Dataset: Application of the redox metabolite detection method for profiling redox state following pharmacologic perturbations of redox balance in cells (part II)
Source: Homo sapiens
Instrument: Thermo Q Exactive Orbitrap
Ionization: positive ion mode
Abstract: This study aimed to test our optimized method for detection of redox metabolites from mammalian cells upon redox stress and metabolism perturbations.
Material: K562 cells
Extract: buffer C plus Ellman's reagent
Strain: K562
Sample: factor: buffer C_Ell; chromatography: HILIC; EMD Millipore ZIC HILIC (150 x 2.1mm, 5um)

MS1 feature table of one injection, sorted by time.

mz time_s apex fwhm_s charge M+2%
482.404 223 1.2e5 19 - -
357.087 223 1.2e5 9 - -
254.159 223 1.0e5 15 - -
358.200 223 9.1e4 9 - -
97.101 223 8.0e4 11 - -
193.133 223 6.7e4 11 - -
143.081 225 9.9e5 13 - -
445.936 225 5.1e5 15 - -
523.955 225 2.0e5 21 - -
125.071 225 1.8e5 26 - -
119.085 225 1.6e5 68 - -
199.169 225 1.5e5 25 - -
151.096 225 1.4e5 23 - -
610.182 225 1.2e5 9 - -
774.633 225 1.1e5 9 - -
241.093 225 9.1e4 9 - -
201.024 225 8.4e4 9 - -
87.399 225 7.8e4 15 - -
87.398 225 6.7e4 21 - -
138.102 227 3.8e5 79 - -
169.069 227 3.1e5 15 - -
868.886 227 2.8e5 11 - -
131.034 227 2.4e5 11 - -
171.076 227 1.9e5 15 - -
534.010 227 1.4e5 11 - -
399.249 227 1.2e5 11 - -
91.054 227 8.4e4 11 - -
335.268 227 7.7e4 11 - -
364.136 227 6.3e4 9 - -
412.935 230 2.7e5 30 - -
111.493 230 2.6e5 32 - -
450.973 230 1.5e5 11 - -
184.073 230 1.4e5 8 - -
537.166 230 1.2e5 13 - -
503.042 230 1.1e5 11 - -
481.210 230 1.0e5 17 - -
312.227 230 8.6e4 8 - -
446.010 232 1.1e6 11 - -
428.950 232 4.4e5 26 - -
449.980 232 3.0e5 11 - -
532.384 232 2.0e5 58 - -
391.283 232 1.7e5 25 - -
277.143 232 1.2e5 19 - -
193.133 232 6.9e4 13 - -
197.128 234 4.8e5 19 - -
268.104 234 3.1e5 15 - -
841.948 234 2.6e5 13 - -
172.097 234 1.6e5 23 - -
339.344 234 1.5e5 32 - -
400.242 234 1.2e5 13 - -
91.054 234 8.4e4 8 - -
157.170 236 3.0e5 60 - -
226.180 236 2.4e5 64 - -
227.102 236 2.4e5 30 - -
254.102 236 1.8e5 21 - -
128.070 236 1.1e5 13 - -
812.613 236 1.0e5 13 - -
179.107 236 8.1e4 21 - -
213.123 236 7.3e4 8 - -
214.091 238 3.1e5 81 - -
257.113 238 2.0e5 15 - -
790.619 238 1.3e5 11 - -
215.066 238 1.1e5 8 - -
152.128 238 5.8e4 13 - -
440.267 240 2.2e5 73 - -
83.775 240 9.8e4 17 - -
491.981 242 3.4e5 34 - -
436.932 242 3.3e5 15 - -
90.547 242 1.7e5 45 - -
240.142 242 1.2e5 19 - -
74.060 242 1.2e5 36 - -
180.086 242 1.1e5 11 - -
137.046 244 5.5e5 17 - -
172.060 244 2.9e5 19 - -
337.029 244 1.8e5 11 - -
90.658 244 6.3e4 15 - -
251.077 247 5.5e5 17 - -
112.050 247 4.9e5 17 - -
817.931 247 4.1e5 40 - -
435.938 247 2.4e5 32 - -
257.076 247 1.4e5 17 - -
413.968 249 9.7e5 13 - -
258.108 249 3.2e5 15 - -
421.959 249 2.2e5 25 - -
421.332 249 1.7e5 8 - -
338.113 249 1.1e5 28 - -
167.081 251 5.2e5 19 - -
158.117 251 2.3e5 13 - -
180.065 253 3.1e5 28 - -
313.142 253 1.9e5 19 - -
689.214 253 1.5e5 13 - -
116.107 253 9.4e4 8 - -
336.023 255 1.2e6 85 - -
415.037 255 5.5e5 17 - -
350.986 255 2.3e5 17 - -
818.928 255 1.9e5 28 - -
90.108 255 1.3e5 21 - -
155.081 257 3.8e5 32 - -
414.058 257 3.5e5 15 - -
186.076 257 3.2e5 17 - -
512.140 257 3.0e5 11 - -
215.102 257 2.6e5 17 - -
409.182 257 1.8e5 13 - -
103.626 257 1.0e5 8 - -
103.625 257 8.0e4 8 - -
414.050 259 1.1e6 38 - -
290.123 259 7.3e5 21 - -
137.065 259 3.4e5 13 - -
326.145 259 2.5e5 11 - -
143.081 259 1.9e5 11 - -
159.149 259 1.3e5 11 - -
414.222 261 4.9e5 8 - -
152.056 261 2.0e5 11 - -
413.777 263 8.4e5 17 - -
187.126 263 2.9e5 17 - -
734.567 263 2.0e5 11 - -
122.096 263 1.4e5 8 - -
418.008 266 1.1e6 42 - -
379.971 266 1.1e6 36 - -
220.106 266 5.3e5 17 - -
146.117 266 2.5e5 19 - -
173.092 266 2.2e5 11 - -
228.232 266 2.0e5 8 - -
103.751 266 1.8e5 21 - -
812.976 268 1.0e6 32 1 -
158.154 268 2.0e5 15 - -
228.195 268 1.7e5 8 - -
90.546 268 1.7e5 40 - -
364.988 270 3.8e5 28 - -
491.982 270 2.9e5 42 - -
277.198 270 2.8e5 11 - -
250.999 270 1.9e5 11 - -
414.058 272 5.1e5 13 - -
166.072 272 3.5e5 17 - -
412.861 272 3.0e5 17 - -
356.114 272 1.9e5 13 - -
115.063 274 3.6e5 13 - -
118.088 274 3.0e5 13 - -
187.126 274 1.7e5 11 - -
414.228 276 1.0e6 11 - -
103.500 276 8.2e5 42 - -
380.963 276 5.2e5 40 - -
89.997 276 3.7e5 36 - -
89.995 276 3.2e5 34 - -
350.986 276 3.1e5 15 - -
203.110 278 2.9e5 21 - -
279.159 278 1.9e5 11 - -
90.055 280 3.9e5 21 - -
98.023 280 2.0e5 17 - -
184.097 283 1.0e6 25 - -
166.076 283 6.3e5 13 - -
221.115 283 4.4e5 25 - -
91.053 283 2.1e5 15 - -
158.117 285 9.7e5 17 - -
227.084 285 8.9e5 15 - -
120.075 285 6.7e5 13 - -
215.139 285 6.0e5 15 - -
138.066 285 4.5e5 11 - -
114.037 285 4.4e5 11 - -
180.077 285 3.5e5 8 - -
166.028 285 3.5e5 8 - -
163.133 285 2.5e5 8 - -
353.093 287 1.0e6 11 - -
118.065 287 9.8e5 15 - -
107.049 287 9.1e5 11 - -
229.154 287 7.7e5 19 - -
91.054 287 7.7e5 13 - -
289.055 287 7.7e5 11 - -
426.205 287 6.4e5 11 - -
410.173 287 5.8e5 8 - -
121.078 287 5.4e5 15 - -
319.019 287 5.0e5 23 - -
77.038 287 4.5e5 11 - -
190.086 287 3.7e5 15 - -
174.058 287 2.7e5 11 - -
76.356 287 1.6e5 11 - -
167.083 289 1.0e6 13 - -
175.110 289 9.2e5 13 - -
166.096 289 5.3e5 13 - -
421.959 289 3.7e5 36 - -
166.030 289 3.4e5 8 - -
111.081 289 3.3e5 11 - -
375.098 289 3.3e5 8 - -
128.101 289 3.1e5 15 - -
594.030 289 2.8e5 11 - -
313.175 289 2.1e5 75 - -
334.113 289 2.1e5 8 - -
172.097 289 1.6e5 55 - -
76.356 289 1.3e5 15 - -
88.076 291 4.0e5 68 - -
789.618 291 3.5e5 47 - -
217.118 291 2.6e5 13 - -
255.097 291 2.5e5 15 - -
240.123 291 2.2e5 13 - -
122.096 291 1.8e5 64 - -
703.573 291 1.7e5 47 - -
308.116 291 1.3e5 13 - -
111.092 291 8.6e4 8 - -
86.060 293 8.1e5 15 - -
787.602 293 3.5e5 49 - -
808.554 293 2.4e5 90 - -
120.087 293 2.1e5 11 - -
396.979 293 1.5e5 13 - -
128.070 293 1.5e5 21 - -
158.081 293 1.4e5 11 - -
620.435 293 1.3e5 15 - -
126.022 295 3.3e5 15 - -
367.005 295 2.2e5 38 - -
168.032 295 2.0e5 11 - -
744.588 295 1.5e5 32 - -
192.086 295 1.3e5 11 - -
176.092 295 1.1e5 32 - -
607.967 295 9.6e4 9 - -
345.086 297 2.8e5 23 - -
475.953 297 1.6e5 21 - -
335.015 297 1.2e5 21 - -
222.122 297 9.3e4 9 - -
339.026 297 8.9e4 15 - -
81.017 297 7.9e4 30 - -
276.143 300 6.8e5 23 1 -
182.048 300 5.8e5 47 - -
435.938 300 4.1e5 38 - -
200.091 300 3.6e5 26 - -
746.604 300 3.5e5 51 - -
168.011 300 3.4e5 53 - -
414.029 300 3.0e5 11 - -
139.098 300 2.8e5 17 - -
139.123 300 2.5e5 62 - -
440.184 300 2.5e5 19 - -
346.160 300 2.3e5 19 - -
395.126 300 2.2e5 21 - -
174.076 300 2.1e5 17 - -
302.123 300 1.6e5 13 - -
532.384 300 1.5e5 62 - -
809.557 300 1.5e5 56 - -
446.980 300 1.4e5 19 - -
418.990 300 1.4e5 19 - -
201.123 300 1.4e5 51 - -
272.160 300 9.9e4 21 - -
198.043 300 9.4e4 11 - -
400.243 300 8.3e4 23 - -
707.539 300 8.0e4 17 - -
380.964 300 7.2e4 11 - -
337.031 302 9.0e5 42 - -
144.065 302 5.1e5 23 - -
156.065 302 4.1e5 17 - -
148.060 302 3.4e5 32 - -
351.010 302 3.2e5 30 - -
90.548 302 2.6e5 32 - -
448.363 302 2.2e5 26 - -
90.546 302 2.0e5 34 - -
440.267 302 1.9e5 26 - -
381.111 302 1.7e5 23 - -
391.283 302 1.6e5 62 - -
218.102 302 1.5e5 23 - -
450.933 302 1.5e5 32 - -
383.399 302 1.1e5 21 - -
664.461 302 9.9e4 26 - -
383.217 302 9.9e4 51 - -
874.898 302 9.3e4 26 - -
350.002 302 9.2e4 26 - -
120.056 302 9.1e4 13 - -
90.659 302 8.4e4 26 - -
546.399 302 6.8e4 11 - -
141.138 302 6.3e4 11 - -
436.931 304 3.9e5 40 - -
201.087 304 3.4e5 17 - -
382.033 304 1.8e5 19 - -
418.931 304 1.7e5 21 - -
418.937 304 1.6e5 13 - -
123.092 304 1.3e5 51 - -
496.938 304 1.3e5 23 - -
537.165 304 1.1e5 47 - -
161.038 304 1.1e5 23 - -
263.160 304 8.9e4 13 - -
335.192 304 8.4e4 17 - -
192.050 304 7.6e4 13 - -
155.106 304 7.0e4 17 - -
84.508 304 4.8e4 9 - -
188.091 306 2.7e5 26 - -
114.055 306 1.6e5 43 - -
339.344 306 1.4e5 49 - -
426.169 306 1.2e5 19 - -
474.009 306 1.1e5 23 - -
185.165 306 1.1e5 34 - -
290.134 306 1.0e5 17 - -
822.534 306 1.0e5 21 - -
333.334 306 8.5e4 28 - -
312.228 306 8.5e4 15 - -
438.378 306 7.6e4 13 - -
142.069 308 2.1e5 17 - -
836.584 308 1.2e5 21 - -
302.051 308 1.1e5 17 - -
464.373 308 1.0e5 21 - -
198.128 308 1.0e5 114 - -
544.033 308 9.6e4 19 - -
154.086 308 7.8e4 19 - -
127.123 308 7.1e4 9 - -
352.017 308 6.8e4 9 - -
474.378 308 5.7e4 9 - -
178.086 310 3.8e5 19 - -
431.383 310 1.9e5 30 - -
132.065 310 1.1e5 15 - -
294.054 310 8.3e4 21 - -
250.128 310 7.9e4 9 - -
437.934 310 7.1e4 11 - -
415.211 310 6.6e4 15 - -
368.424 310 5.8e4 9 - -
403.304 310 5.5e4 11 - -
125.090 312 2.9e5 77 - -
123.055 312 2.4e5 32 - -
210.196 312 1.8e5 129 - -
159.149 312 1.2e5 64 - -
485.043 312 1.1e5 11 - -
172.152 312 1.1e5 60 - -
217.154 312 9.4e4 11 - -
526.431 312 6.4e4 19 - -
365.996 312 6.0e4 11 - -
262.164 314 6.0e5 26 1 -
148.097 314 5.1e5 15 - -
227.139 314 3.3e5 64 - -
89.071 314 3.3e5 19 - -
228.195 314 2.8e5 99 - -
298.114 314 2.7e5 17 - -
184.181 314 2.1e5 60 - -
83.060 314 1.6e5 49 - -
285.200 314 1.4e5 26 - -
120.065 314 1.4e5 43 - -
137.046 314 1.3e5 13 - -
340.267 314 1.3e5 23 - -
421.335 314 1.3e5 51 - -
560.470 314 9.6e4 21 - -
235.169 314 9.5e4 28 - -
163.075 314 9.0e4 28 - -
147.092 314 7.3e4 9 - -
160.060 314 7.0e4 9 - -
772.619 314 6.8e4 15 - -
271.038 317 1.0e6 32 1 7
132.096 317 7.6e5 15 - -
202.180 317 7.6e5 250 - -
301.048 317 7.1e5 36 - -
427.073 317 2.7e5 21 - -
632.044 317 1.8e5 23 - -
183.078 317 1.7e5 60 - -
242.113 317 1.5e5 28 - -
600.001 317 1.4e5 36 - -
199.169 317 1.4e5 30 - -
208.169 317 1.4e5 77 - -
330.059 317 1.3e5 23 - -
325.143 317 1.0e5 26 - -
228.123 317 9.4e4 58 - -
155.081 317 7.9e4 11 - -
102.091 317 7.4e4 9 - -
172.133 317 7.2e4 19 - -
791.529 317 7.0e4 9 - -
258.108 319 7.1e5 15 - -
126.066 319 5.0e5 15 - -
732.553 319 4.7e5 53 1 -
136.076 319 4.7e5 15 - -
144.982 319 4.4e5 90 - -
249.184 319 3.9e5 241 - -
138.102 319 3.3e5 64 - -
132.142 319 3.2e5 17 - -
332.330 319 3.2e5 77 - -
146.060 319 3.0e5 15 - -
226.180 319 2.9e5 142 - -
852.888 319 2.8e5 26 - -
631.051 319 2.7e5 34 - -
146.980 319 2.7e5 88 - -
758.567 319 2.7e5 49 - -
142.086 319 1.9e5 30 - -
120.044 319 1.7e5 17 - -
140.070 319 1.7e5 19 - -
245.076 319 1.6e5 23 - -
469.436 319 1.6e5 17 - -
183.113 319 1.5e5 13 - -
512.205 319 1.3e5 17 - -
150.112 319 1.1e5 13 - -
514.312 319 1.0e5 17 - -
174.112 319 1.0e5 19 - -
652.029 319 9.4e4 11 - -
126.091 319 8.2e4 17 - -
213.093 319 7.8e4 11 - -
709.195 319 7.6e4 9 - -
144.102 321 1.0e6 15 - -
104.070 321 7.3e5 86 - -
245.149 321 4.6e5 17 - -
132.061 321 3.8e5 9 - -
135.101 321 3.7e5 237 - -
782.960 321 3.6e5 28 1 -
86.093 321 3.5e5 13 - -
194.117 321 3.1e5 51 - -
386.989 321 2.8e5 21 - -
231.074 321 2.3e5 15 - -
132.084 321 1.8e5 9 - -
208.064 321 1.7e5 28 - -
163.086 321 1.7e5 15 - -
236.149 321 1.3e5 19 - -
74.060 321 1.3e5 26 - -
86.118 321 1.2e5 15 - -
